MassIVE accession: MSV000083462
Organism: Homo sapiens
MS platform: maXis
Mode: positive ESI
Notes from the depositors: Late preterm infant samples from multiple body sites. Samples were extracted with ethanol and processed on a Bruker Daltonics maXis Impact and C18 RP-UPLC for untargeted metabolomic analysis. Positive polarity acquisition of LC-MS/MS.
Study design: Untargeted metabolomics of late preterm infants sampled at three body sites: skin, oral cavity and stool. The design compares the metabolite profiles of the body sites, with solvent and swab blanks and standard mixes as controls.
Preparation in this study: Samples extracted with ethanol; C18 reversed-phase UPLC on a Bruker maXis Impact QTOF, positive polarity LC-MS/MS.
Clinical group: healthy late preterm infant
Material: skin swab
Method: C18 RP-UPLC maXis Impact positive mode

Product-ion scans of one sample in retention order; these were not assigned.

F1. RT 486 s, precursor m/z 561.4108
mass/charge	relative abundance
559.391	1.00
559.313	0.07
337.105	0.05
325.203	0.08
175.133	0.08
117.090	0.10

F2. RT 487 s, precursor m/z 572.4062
mass/charge	relative abundance
569.401	0.17
569.329	0.15
563.371	0.14
448.298	0.10
447.297	0.15
389.256	0.25
365.143	0.37
337.107	1.00
331.208	0.17
262.116	0.10
261.111	0.63
175.134	0.16
133.087	0.12
117.092	0.32

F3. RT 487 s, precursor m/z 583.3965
mass/charge	relative abundance
583.396	1.00
581.379	0.02
581.296	0.03
580.879	0.02
580.384	0.03
389.258	0.01
337.095	0.03
267.150	0.02

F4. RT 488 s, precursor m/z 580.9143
mass/charge	relative abundance
579.361	0.92
578.381	0.60
577.884	1.00
577.424	0.42
577.384	0.75
447.299	0.40
337.110	0.34
267.160	0.39
117.095	0.54

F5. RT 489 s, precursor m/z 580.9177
mass/charge	relative abundance
579.359	1.00
579.315	0.33
577.878	0.92
577.398	0.51
563.388	0.35
337.108	0.50
175.130	0.29

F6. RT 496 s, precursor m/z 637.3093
mass/charge	relative abundance
637.309	0.38
583.255	0.06
582.251	0.35
581.247	1.00
526.190	0.09
525.184	0.31
469.120	0.05
394.091	0.05
393.089	0.33
337.027	0.22
147.117	0.06

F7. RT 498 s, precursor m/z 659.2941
mass/charge	relative abundance
659.292	1.00
657.460	0.16
643.466	0.02
639.304	0.03
583.255	0.03

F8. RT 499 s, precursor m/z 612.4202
mass/charge	relative abundance
612.416	1.00
609.383	0.05
609.347	0.03
608.888	0.03

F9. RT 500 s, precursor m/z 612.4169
mass/charge	relative abundance
612.416	1.00
610.394	0.02
609.904	0.03
609.411	0.06
609.339	0.02
608.874	0.02
561.251	0.02
389.188	0.02
317.174	0.02
315.106	0.02
283.265	0.02
269.127	0.02
209.056	0.02
117.093	0.02

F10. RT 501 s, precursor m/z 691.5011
mass/charge	relative abundance
691.502	1.00
689.430	0.06
689.374	0.05
688.426	0.04
637.320	0.03
581.236	0.03
337.105	0.06
133.086	0.03

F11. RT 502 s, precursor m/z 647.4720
mass/charge	relative abundance
647.477	0.45
644.404	0.04
338.108	0.10
337.106	1.00

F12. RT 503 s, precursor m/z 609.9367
mass/charge	relative abundance
608.378	1.00
607.393	0.10
606.893	0.11
489.348	0.07
447.302	0.06
445.323	0.09
417.236	0.08
411.140	0.08
367.115	0.07
337.106	0.12
323.087	0.10
265.122	0.06
175.132	0.10
115.078	0.07

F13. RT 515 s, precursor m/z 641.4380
mass/charge	relative abundance
641.437	1.00
639.398	0.01
638.420	0.01
563.372	0.01
505.335	0.01
447.295	0.02
338.110	0.01
337.106	0.04
326.207	0.01
325.201	0.06
175.135	0.01
117.093	0.01

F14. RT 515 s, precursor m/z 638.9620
mass/charge	relative abundance
637.390	0.27
636.424	0.13
635.430	0.33
505.334	0.12
338.109	0.12
337.104	1.00
326.203	0.16
325.200	0.99
233.175	0.18
186.124	0.13
175.137	0.16
117.093	0.24

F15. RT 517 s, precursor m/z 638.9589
mass/charge	relative abundance
637.400	0.30
636.456	0.11
635.435	0.24
621.412	0.11
581.254	0.11
447.300	0.15
389.248	0.11
338.112	0.11
337.106	0.66
326.205	0.18
325.201	1.00
313.195	0.10
157.102	0.17
117.092	0.12

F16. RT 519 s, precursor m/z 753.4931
mass/charge	relative abundance
753.493	1.00
751.523	0.12
751.452	0.06
750.531	0.07
490.343	0.03
445.315	0.09
401.289	0.07
367.116	0.07
337.106	0.03
323.086	0.07

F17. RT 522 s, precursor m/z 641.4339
mass/charge	relative abundance
641.436	1.00
639.416	0.05
639.374	0.05
638.394	0.05
365.126	0.03
337.105	0.17
326.203	0.05
325.200	0.21
157.102	0.03

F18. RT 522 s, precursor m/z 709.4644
mass/charge	relative abundance
709.467	1.00
707.490	0.21
707.412	0.12
706.523	0.04
706.390	0.05
445.317	0.07
401.292	0.19
367.118	0.04
366.141	0.13
365.135	0.65
357.264	0.05
339.256	0.04
337.102	0.09
323.089	0.07

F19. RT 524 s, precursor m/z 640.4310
mass/charge	relative abundance
640.427	1.00
638.393	0.04
637.904	0.04
637.392	0.09
337.107	0.30
326.203	0.04
325.199	0.36

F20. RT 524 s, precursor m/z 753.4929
mass/charge	relative abundance
753.493	1.00
751.523	0.07
665.441	0.02
446.321	0.04
445.318	0.09
437.240	0.02
401.292	0.08
383.273	0.03
367.112	0.06
357.263	0.04
337.106	0.05
323.088	0.07

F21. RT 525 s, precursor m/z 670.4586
mass/charge	relative abundance
670.457	1.00
668.519	0.03
668.429	0.02
667.509	0.07
667.408	0.03
563.386	0.01
447.295	0.02
366.136	0.01
365.139	0.04
337.102	0.01
325.203	0.02
186.125	0.01
157.104	0.01
117.094	0.01

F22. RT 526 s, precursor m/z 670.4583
mass/charge	relative abundance
670.459	1.00
668.506	0.01
668.406	0.01
667.515	0.03
667.444	0.03
667.403	0.02
505.337	0.01
447.293	0.01
389.254	0.01
365.133	0.02
337.105	0.01
331.206	0.01
325.205	0.01
117.092	0.02

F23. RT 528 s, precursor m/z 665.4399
mass/charge	relative abundance
665.438	1.00
663.464	0.23
663.400	0.05
621.417	0.04
505.341	0.06
437.221	0.08
401.290	0.11
365.135	0.09
358.269	0.04
357.263	0.15
325.188	0.05
323.091	0.06
279.061	0.08
175.135	0.05

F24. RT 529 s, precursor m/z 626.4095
mass/charge	relative abundance
626.414	0.27
624.037	0.28
623.034	1.00
559.022	0.05
541.013	0.11
540.007	0.04
478.996	0.04

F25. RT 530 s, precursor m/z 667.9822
mass/charge	relative abundance
666.446	0.46
665.441	1.00
664.470	0.07
621.421	0.06
505.339	0.08
445.316	0.05
401.289	0.11
389.250	0.05
365.136	0.11
357.263	0.16
325.202	0.09
323.088	0.08
175.132	0.05
117.092	0.11

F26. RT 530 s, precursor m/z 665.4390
mass/charge	relative abundance
665.439	1.00
663.474	0.21
662.442	0.04
621.422	0.04
563.379	0.04
401.290	0.11
365.140	0.07
358.270	0.04
357.268	0.13
325.201	0.04
323.088	0.05
157.106	0.04
136.062	0.04
117.092	0.06

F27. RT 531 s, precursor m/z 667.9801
mass/charge	relative abundance
666.445	0.43
665.440	1.00
437.228	0.07
407.207	0.05
402.293	0.08
401.290	0.16
365.145	0.11
358.263	0.05
357.261	0.16
325.202	0.06
323.085	0.05
313.236	0.05
295.224	0.07
279.062	0.08

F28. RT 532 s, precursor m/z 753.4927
mass/charge	relative abundance
753.492	1.00
751.517	0.08
750.458	0.03
749.955	0.03
489.345	0.04
445.312	0.05
411.141	0.03
401.289	0.09
367.106	0.05
357.261	0.03
339.247	0.03
337.101	0.07
323.085	0.05

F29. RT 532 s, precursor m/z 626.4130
mass/charge	relative abundance
626.414	0.12
624.036	0.25
623.036	1.00
559.020	0.04
541.007	0.08

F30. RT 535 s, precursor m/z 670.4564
mass/charge	relative abundance
670.456	1.00
668.520	0.03
668.413	0.05
667.508	0.05
667.434	0.08
667.372	0.02
407.204	0.04
365.136	0.06
331.210	0.02
325.203	0.03

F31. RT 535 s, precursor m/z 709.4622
mass/charge	relative abundance
709.466	1.00
707.484	0.15
706.973	0.11
706.468	0.14
401.289	0.12
393.204	0.03
367.116	0.03
366.140	0.14
365.138	0.73
357.261	0.10
337.108	0.06
323.094	0.07
279.063	0.04
175.135	0.03

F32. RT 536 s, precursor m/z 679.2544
mass/charge	relative abundance
366.139	0.24
365.137	1.00
338.110	0.09
337.106	0.47

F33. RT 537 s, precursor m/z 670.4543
mass/charge	relative abundance
670.453	1.00
668.448	0.19
667.418	0.18
407.208	0.04
365.137	0.18
325.201	0.06

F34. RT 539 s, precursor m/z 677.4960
mass/charge	relative abundance
366.141	0.17
365.136	1.00
338.108	0.09
337.106	0.48
175.135	0.07
157.123	0.05
137.108	0.03
117.092	0.08
108.087	0.10
87.049	0.05

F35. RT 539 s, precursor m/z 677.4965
mass/charge	relative abundance
366.140	0.20
365.137	1.00
338.110	0.08
337.106	0.48
175.134	0.06
157.123	0.04
117.092	0.11
115.078	0.04
108.086	0.07
99.082	0.04
87.045	0.05

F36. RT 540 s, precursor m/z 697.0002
mass/charge	relative abundance
695.454	0.39
694.479	0.35
679.461	0.47
621.426	0.45
563.382	0.37
505.338	1.00
447.291	0.37
389.251	0.60
337.113	0.41
331.215	0.38
186.127	0.64
175.135	0.46
157.103	0.39
117.091	0.83

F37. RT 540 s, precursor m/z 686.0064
mass/charge	relative abundance
679.453	0.44
621.420	0.56
563.378	0.66
505.334	0.71
447.293	0.66
390.258	0.30
389.252	0.72
331.206	0.33
313.198	0.29
255.154	0.29
233.176	0.41
175.132	0.50
157.104	0.37
117.094	1.00

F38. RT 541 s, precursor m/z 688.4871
mass/charge	relative abundance
679.465	0.41
621.423	0.53
563.380	0.66
505.337	0.96
447.293	0.87
389.250	0.81
331.210	0.27
313.198	0.51
233.178	0.32
186.124	0.26
175.133	0.97
157.104	0.30
117.092	1.00
115.076	0.26

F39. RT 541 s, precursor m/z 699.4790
mass/charge	relative abundance
699.478	1.00
697.477	0.01
680.468	0.01
679.466	0.01
621.424	0.01
505.335	0.01
447.291	0.01
401.353	0.01
389.254	0.02
384.325	0.01
337.103	0.01
215.144	0.01
175.135	0.01
117.090	0.02

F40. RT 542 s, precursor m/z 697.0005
mass/charge	relative abundance
695.457	0.71
679.460	0.58
621.418	0.79
563.384	0.52
505.341	0.92
447.294	0.85
445.283	0.39
401.362	0.54
389.246	0.61
233.176	0.74
175.134	1.00
117.092	0.86
115.075	0.51
99.080	0.44

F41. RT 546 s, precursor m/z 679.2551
mass/charge	relative abundance
677.444	0.08
663.646	0.04
646.634	0.08
645.631	0.18
381.384	0.17
366.141	0.24
365.138	1.00
364.365	0.03
338.108	0.12
337.105	0.45
117.092	0.03
115.076	0.05
108.085	0.03
87.045	0.03

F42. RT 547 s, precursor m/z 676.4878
mass/charge	relative abundance
674.487	0.03
673.483	0.05
645.632	0.10
381.384	0.06
366.140	0.13
365.137	1.00
338.109	0.06
337.106	0.44
233.176	0.03
175.133	0.03
117.092	0.03
115.078	0.07

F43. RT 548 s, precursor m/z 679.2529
mass/charge	relative abundance
677.442	0.06
646.644	0.06
645.628	0.15
381.385	0.12
367.139	0.04
366.139	0.23
365.136	1.00
364.358	0.04
338.106	0.12
337.105	0.49
117.092	0.04

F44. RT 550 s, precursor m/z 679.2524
mass/charge	relative abundance
677.445	0.04
645.628	0.07
382.386	0.03
381.385	0.13
367.142	0.04
366.139	0.21
365.137	1.00
338.109	0.08
337.105	0.43

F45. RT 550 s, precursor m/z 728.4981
mass/charge	relative abundance
728.499	1.00
726.502	0.04
726.172	0.05
725.833	0.08
725.494	0.10
724.962	0.02
621.414	0.02
563.379	0.02
505.332	0.01
389.251	0.02
233.174	0.01
186.125	0.01
175.138	0.01
117.090	0.01

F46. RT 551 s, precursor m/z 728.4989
mass/charge	relative abundance
728.499	1.00
726.500	0.02
726.164	0.04
725.976	0.01
725.831	0.07
725.498	0.06
724.959	0.01
505.343	0.01
447.298	0.01
389.252	0.01
233.176	0.01
175.133	0.01
157.102	0.01
117.092	0.01

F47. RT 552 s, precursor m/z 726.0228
mass/charge	relative abundance
724.472	0.80
723.600	0.40
723.483	1.00
723.389	0.42
679.466	0.30
621.419	0.43
505.341	0.35
447.291	0.48
389.249	0.39
186.122	0.35
175.133	0.35
157.124	0.31
157.101	0.29
117.092	0.40

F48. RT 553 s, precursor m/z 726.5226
mass/charge	relative abundance
724.971	0.42
724.472	0.67
723.601	0.33
723.480	1.00
723.401	0.34
679.456	0.38
563.377	0.60
505.342	0.53
389.249	0.32
371.239	0.23
337.103	0.39
331.213	0.23
157.102	0.24
117.090	0.31

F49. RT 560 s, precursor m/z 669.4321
mass/charge	relative abundance
669.431	1.00
667.401	0.18
666.438	0.18
646.933	0.07
646.417	0.06
401.285	0.05
365.141	0.08
337.103	0.05
325.198	0.06
133.087	0.05

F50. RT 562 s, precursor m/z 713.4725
mass/charge	relative abundance
713.473	1.00
711.428	0.08
710.468	0.10
679.456	0.04
505.334	0.05
467.308	0.03
389.252	0.05
365.141	0.03
337.105	0.04
186.126	0.05
137.106	0.04
117.091	0.04
115.077	0.06
108.087	0.07

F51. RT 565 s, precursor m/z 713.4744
mass/charge	relative abundance
713.475	1.00
711.433	0.12
710.471	0.08
563.376	0.08
505.340	0.05
389.245	0.07
338.109	0.05
337.100	0.09
233.175	0.05
186.127	0.05
137.107	0.06
117.093	0.06
115.075	0.08
108.086	0.06

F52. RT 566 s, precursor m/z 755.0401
mass/charge	relative abundance
753.491	1.00
737.507	0.28
679.449	0.28
621.414	0.40
619.403	0.25
563.382	0.43
506.336	0.25
505.340	0.58
447.294	0.41
389.255	0.51
186.123	0.50
175.136	0.40
117.092	0.59
115.077	0.20

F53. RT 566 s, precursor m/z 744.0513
mass/charge	relative abundance
679.463	0.50
621.418	0.54
563.379	0.58
561.364	0.31
505.334	0.90
447.292	1.00
445.278	0.33
389.253	0.76
331.209	0.34
313.201	0.35
175.133	0.57
157.122	0.33
117.092	0.57
115.076	0.60

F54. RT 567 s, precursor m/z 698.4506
mass/charge	relative abundance
698.450	1.00
675.952	0.05
675.456	0.06
384.325	0.07
337.102	0.09

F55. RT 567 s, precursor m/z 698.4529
mass/charge	relative abundance
698.450	1.00
675.446	0.09
384.328	0.06
87.047	0.05

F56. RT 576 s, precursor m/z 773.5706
mass/charge	relative abundance
737.501	0.46
679.460	0.83
621.422	0.64
563.375	0.72
505.336	0.90
447.295	1.00
389.251	0.93
331.209	0.41
313.200	0.42
233.175	0.48
186.125	0.39
175.133	0.87
157.104	0.47
117.092	0.87

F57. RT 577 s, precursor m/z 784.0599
mass/charge	relative abundance
737.500	0.52
679.452	0.60
621.417	0.98
563.378	0.65
505.330	1.00
447.290	0.94
389.255	0.61
233.178	0.71
186.124	0.68
175.134	0.72
157.123	0.53
157.104	0.82
117.093	0.80
99.081	0.51

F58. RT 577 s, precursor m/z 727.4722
mass/charge	relative abundance
727.474	1.00
725.837	0.15
725.502	0.23
704.968	0.05
704.467	0.08
447.297	0.04
291.216	0.04
233.180	0.04
195.150	0.06
175.129	0.06
117.091	0.04
108.088	0.06
87.045	0.04

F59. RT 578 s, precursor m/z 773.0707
mass/charge	relative abundance
737.505	0.48
679.461	0.56
621.419	0.69
563.379	0.74
505.334	0.99
447.292	1.00
389.253	0.89
331.208	0.35
233.174	0.40
186.123	0.46
175.134	0.75
157.105	0.36
117.092	0.74
115.075	0.54

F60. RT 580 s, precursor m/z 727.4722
mass/charge	relative abundance
727.473	1.00
725.832	0.42
725.504	0.24
704.474	0.06
649.410	0.07
621.422	0.07
175.134	0.08
166.122	0.07
157.123	0.11
117.095	0.08
99.082	0.06

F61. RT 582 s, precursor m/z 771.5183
mass/charge	relative abundance
771.519	1.00
737.503	0.10
679.461	0.11
621.423	0.15
563.375	0.13
505.333	0.13
503.320	0.08
447.293	0.16
445.274	0.07
389.257	0.13
387.236	0.10
186.121	0.07
117.090	0.14
115.078	0.10

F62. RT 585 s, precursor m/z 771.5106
mass/charge	relative abundance
771.519	1.00
505.332	0.06
447.293	0.10
445.278	0.06
389.252	0.06
337.109	0.07
313.202	0.05
186.123	0.06
175.134	0.08
117.092	0.10

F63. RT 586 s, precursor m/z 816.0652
mass/charge	relative abundance
816.063	1.00
814.554	0.12
795.542	0.01
737.507	0.02
679.452	0.01
621.418	0.01
563.377	0.02
505.334	0.02
447.287	0.02
389.248	0.01
337.103	0.02
331.213	0.01
186.123	0.01
175.134	0.01

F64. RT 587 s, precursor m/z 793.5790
mass/charge	relative abundance
367.267	0.12
291.213	0.13
233.175	0.39
204.152	0.10
175.134	0.70
166.129	0.25
157.123	0.43
137.106	0.20
117.092	1.00
115.076	0.38
108.087	0.58
101.096	0.10
99.082	0.26
87.045	0.25

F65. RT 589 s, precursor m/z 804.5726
mass/charge	relative abundance
795.546	0.46
737.505	0.54
679.461	0.72
621.418	0.84
563.378	0.75
505.336	0.82
447.296	1.00
389.249	0.98
233.175	0.40
186.124	0.51
175.133	0.58
157.103	0.50
117.091	0.83
115.076	0.48

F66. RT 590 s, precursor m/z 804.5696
mass/charge	relative abundance
801.042	0.46
795.546	0.53
737.505	0.60
679.459	0.51
621.420	0.82
563.378	0.65
505.334	1.00
447.295	0.93
389.248	0.85
233.175	0.40
186.123	0.50
175.134	0.69
117.091	0.85
115.077	0.57

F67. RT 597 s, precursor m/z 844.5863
mass/charge	relative abundance
844.579	1.00
505.342	0.03
337.106	0.04
175.133	0.03

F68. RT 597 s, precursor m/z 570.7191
mass/charge	relative abundance
570.716	1.00
261.112	0.04
203.095	0.05

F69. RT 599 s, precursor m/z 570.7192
mass/charge	relative abundance
570.719	1.00
337.104	0.07
307.105	0.04
249.071	0.04
232.113	0.07
209.032	0.04
174.070	0.06

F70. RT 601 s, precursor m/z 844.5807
mass/charge	relative abundance
844.583	1.00
737.510	0.02
680.459	0.01
679.460	0.02
621.413	0.02
563.368	0.02
505.341	0.02
447.294	0.02
389.256	0.02
337.097	0.02
331.202	0.01
175.135	0.02
157.103	0.01
99.080	0.01

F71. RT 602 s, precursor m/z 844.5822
mass/charge	relative abundance
844.581	1.00
842.565	0.02
679.458	0.02
621.423	0.02
563.376	0.04
505.329	0.02
447.294	0.01
389.252	0.02
337.101	0.01
186.122	0.02
175.133	0.02
157.126	0.01
157.100	0.01
117.092	0.03

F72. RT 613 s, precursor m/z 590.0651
mass/charge	relative abundance
590.065	1.00
481.225	0.01
447.294	0.02
438.289	0.01
389.254	0.01
261.128	0.02
249.063	0.02
233.112	0.02
232.111	0.02
204.094	0.02
203.092	0.03
175.069	0.02
174.074	0.02
155.079	0.02

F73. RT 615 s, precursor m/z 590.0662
mass/charge	relative abundance
590.064	1.00
563.373	0.02
505.330	0.02
447.296	0.02
389.244	0.01
307.106	0.02
261.136	0.01
249.065	0.02
232.114	0.03
203.095	0.02
175.072	0.02
174.071	0.03
117.091	0.01
97.062	0.01

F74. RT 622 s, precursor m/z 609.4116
mass/charge	relative abundance
609.412	1.00
447.288	0.02
261.135	0.02
232.116	0.04
156.081	0.02
155.080	0.02

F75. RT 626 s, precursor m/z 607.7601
mass/charge	relative abundance
554.375	0.45
505.344	0.65
481.233	0.51
447.292	0.90
409.264	0.59
389.250	1.00
380.243	0.57
371.240	0.57
313.203	0.43
249.060	0.52
209.032	0.47
203.092	0.59
174.071	0.62
155.078	0.44

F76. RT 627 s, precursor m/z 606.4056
mass/charge	relative abundance
561.362	0.29
505.334	0.46
467.306	0.43
447.295	0.51
409.267	0.31
389.255	0.61
380.248	0.35
313.199	0.46
249.062	0.35
232.114	0.69
204.087	0.38
203.093	1.00
174.070	0.43
155.078	0.57

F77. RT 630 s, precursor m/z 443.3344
mass/charge	relative abundance
443.335	1.00
399.243	0.06
315.096	0.05

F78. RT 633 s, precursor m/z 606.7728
mass/charge	relative abundance
563.378	0.30
467.296	0.32
409.772	0.35
261.108	0.30
233.171	0.34
203.092	0.49
176.135	0.33
175.134	0.35
174.073	0.37
117.091	1.00
87.033	0.31

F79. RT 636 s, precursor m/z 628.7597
mass/charge	relative abundance
628.760	1.00
625.036	0.02
621.425	0.02
563.370	0.02
447.295	0.02
438.286	0.02
389.249	0.03
380.756	0.02
286.884	0.02
232.114	0.03
204.089	0.02
203.095	0.04
174.070	0.02
155.078	0.02

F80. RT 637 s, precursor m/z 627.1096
mass/charge	relative abundance
625.034	0.12
624.034	1.00
623.031	0.08
563.379	0.06
542.005	0.04
505.336	0.08
467.304	0.06
447.291	0.08
438.793	0.05
438.288	0.06
409.265	0.05
389.250	0.07
233.112	0.05
174.072	0.06

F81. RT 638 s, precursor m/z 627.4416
mass/charge	relative abundance
625.041	0.24
624.035	1.00
623.032	0.09
621.419	0.15
563.370	0.08
505.335	0.10
447.294	0.11
438.288	0.10
409.763	0.08
409.271	0.11
380.249	0.12
174.073	0.10
155.082	0.08
117.092	0.12

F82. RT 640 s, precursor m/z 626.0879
mass/charge	relative abundance
624.035	0.22
623.032	1.00
622.029	0.11
541.008	0.09

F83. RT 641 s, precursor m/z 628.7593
mass/charge	relative abundance
628.760	1.00
621.421	0.03
563.374	0.01
505.340	0.03
467.309	0.02
447.293	0.03
438.289	0.02
409.270	0.02
389.249	0.04
380.246	0.01
313.200	0.02
232.111	0.02
174.069	0.02
117.091	0.02

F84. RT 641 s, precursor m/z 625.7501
mass/charge	relative abundance
624.034	0.19
623.032	1.00
622.030	0.91
559.019	0.03
558.018	0.05
541.010	0.08
540.007	0.16
478.993	0.03
477.991	0.07
475.996	0.06
455.986	0.03
415.973	0.03
393.970	0.04

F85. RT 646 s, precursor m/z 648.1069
mass/charge	relative abundance
648.102	0.99
338.109	0.13
337.105	1.00

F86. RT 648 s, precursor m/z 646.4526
mass/charge	relative abundance
621.426	0.47
563.379	0.30
505.339	0.30
496.338	0.20
447.298	0.45
438.289	0.27
409.266	0.22
389.252	0.37
380.745	0.22
371.245	0.26
337.104	1.00
203.089	0.26
175.072	0.24
101.093	0.26

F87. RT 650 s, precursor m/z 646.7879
mass/charge	relative abundance
621.419	0.17
563.374	0.13
525.340	0.15
505.347	0.11
496.331	0.15
467.310	0.10
447.295	0.34
409.777	0.12
389.252	0.16
380.248	0.18
351.224	0.12
337.104	1.00
233.113	0.12
203.094	0.10

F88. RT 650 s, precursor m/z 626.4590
mass/charge	relative abundance
624.034	0.26
623.374	0.03
623.033	1.00
541.012	0.08

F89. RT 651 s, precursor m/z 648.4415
mass/charge	relative abundance
648.443	1.00
621.420	0.03
563.375	0.04
505.335	0.03
467.311	0.02
447.296	0.04
438.795	0.02
438.289	0.03
409.266	0.05
389.249	0.02
380.246	0.03
338.108	0.02
337.103	0.16
313.199	0.02

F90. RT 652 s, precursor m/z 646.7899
mass/charge	relative abundance
621.422	0.73
563.380	0.37
525.849	0.28
525.357	0.27
505.337	0.64
467.306	0.28
447.290	0.67
438.291	0.42
409.265	0.63
389.251	0.69
380.249	0.27
351.218	0.27
337.106	1.00
117.091	0.34

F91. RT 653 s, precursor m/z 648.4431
mass/charge	relative abundance
648.442	1.00
621.417	0.02
563.379	0.03
505.332	0.03
496.328	0.02
467.310	0.04
447.292	0.02
438.289	0.03
409.270	0.03
389.251	0.03
380.249	0.02
338.112	0.02
337.104	0.13
117.092	0.02
